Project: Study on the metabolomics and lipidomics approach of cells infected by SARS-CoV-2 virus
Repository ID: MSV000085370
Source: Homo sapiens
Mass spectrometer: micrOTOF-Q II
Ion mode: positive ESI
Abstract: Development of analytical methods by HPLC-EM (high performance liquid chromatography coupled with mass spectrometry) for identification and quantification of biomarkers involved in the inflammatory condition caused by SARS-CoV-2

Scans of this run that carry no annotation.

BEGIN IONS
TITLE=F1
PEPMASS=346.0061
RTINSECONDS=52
327.382 5
317.821 3
312.191 3
303.029 25
302.017 100
300.018 13
284.004 14
260.053 13
258.043 44
173.016 6
157.055 12
154.025 14
136.001 16
131.001 13
119.923 3
119.074 4
118.935 3
116.958 9
115.983 14
114.924 12
113.959 22
112.104 60
109.993 15
102.958 14
100.966 14
99.090 32
98.067 14
97.066 25
96.953 9
END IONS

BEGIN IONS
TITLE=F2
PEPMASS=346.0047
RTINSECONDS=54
303.022 6
302.019 100
301.820 4
300.015 6
258.088 11
257.997 4
215.035 8
130.962 13
128.946 11
122.028 11
116.979 7
115.973 14
113.958 6
112.104 19
111.125 8
110.090 11
97.963 10
97.067 20
END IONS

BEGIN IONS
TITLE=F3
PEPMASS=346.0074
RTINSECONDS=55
346.012 28
329.173 18
304.013 17
303.020 26
302.770 6
302.021 100
264.177 15
258.019 19
249.211 21
213.900 11
171.028 13
125.973 15
113.097 22
112.102 60
111.084 35
100.947 19
99.945 17
99.087 38
97.073 72
END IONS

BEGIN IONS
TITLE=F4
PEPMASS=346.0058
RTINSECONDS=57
305.090 13
303.143 4
303.025 34
302.022 76
301.865 4
300.024 6
285.010 13
259.025 21
258.031 15
161.974 13
145.986 11
139.997 11
132.937 6
115.974 11
114.924 9
113.951 8
113.096 22
112.096 100
111.085 4
101.958 16
97.069 14
95.944 10
95.055 11
END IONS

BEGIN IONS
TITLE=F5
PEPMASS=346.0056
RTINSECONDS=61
346.005 31
343.065 4
340.809 4
320.692 5
304.104 4
303.014 18
302.369 7
302.023 100
301.749 4
300.028 30
299.683 10
261.291 7
261.012 9
259.013 16
258.024 31
240.025 14
234.913 20
202.951 10
188.034 11
127.973 20
113.920 7
112.110 32
103.048 8
END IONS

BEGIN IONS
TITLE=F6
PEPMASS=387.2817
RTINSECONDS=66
387.284 100
362.938 15
350.653 3
345.980 13
341.233 16
334.236 16
329.176 21
325.005 13
301.980 14
298.737 5
298.195 11
292.981 11
290.024 8
282.137 26
274.044 7
271.256 8
256.899 21
134.960 8
129.048 19
119.082 7
109.063 23
105.081 16
97.103 17
97.053 18
91.045 12
END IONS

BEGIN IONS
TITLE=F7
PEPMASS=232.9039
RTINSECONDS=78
98.910 13
96.919 100
END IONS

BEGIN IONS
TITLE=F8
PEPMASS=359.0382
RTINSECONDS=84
359.043 100
357.277 1
357.179 1
344.354 1
341.021 3
340.146 2
337.029 2
323.003 1
315.072 2
303.039 2
301.959 2
301.024 3
300.704 1
293.009 3
289.042 1
288.058 3
287.055 4
284.323 1
271.062 2
269.045 23
255.015 2
248.747 1
151.948 1
131.996 3
114.910 2
112.891 7
108.939 2
96.913 3
END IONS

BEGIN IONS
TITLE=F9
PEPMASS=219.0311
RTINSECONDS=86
110.275 7
109.289 7
103.509 9
103.051 30
102.047 100
100.917 10
END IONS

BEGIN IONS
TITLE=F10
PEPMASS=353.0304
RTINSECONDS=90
353.031 100
351.247 1
351.101 1
348.390 1
336.843 1
328.032 1
309.028 2
308.677 1
307.028 1
297.045 1
296.040 1
295.029 1
293.017 2
281.041 1
265.038 1
263.929 1
263.034 1
243.883 1
174.995 1
END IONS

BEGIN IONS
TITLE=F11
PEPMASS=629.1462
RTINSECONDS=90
338.060 12
337.060 100
315.077 13
279.059 6
END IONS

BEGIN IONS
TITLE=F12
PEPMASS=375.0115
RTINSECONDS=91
375.013 100
353.818 3
352.014 4
349.070 12
338.981 7
331.040 60
323.847 2
317.002 6
316.001 7
315.689 3
315.193 6
315.063 19
303.041 11
302.934 5
300.879 5
289.018 4
287.058 25
285.023 8
283.048 2
282.791 3
161.036 5
110.085 7
99.085 6
98.060 4
END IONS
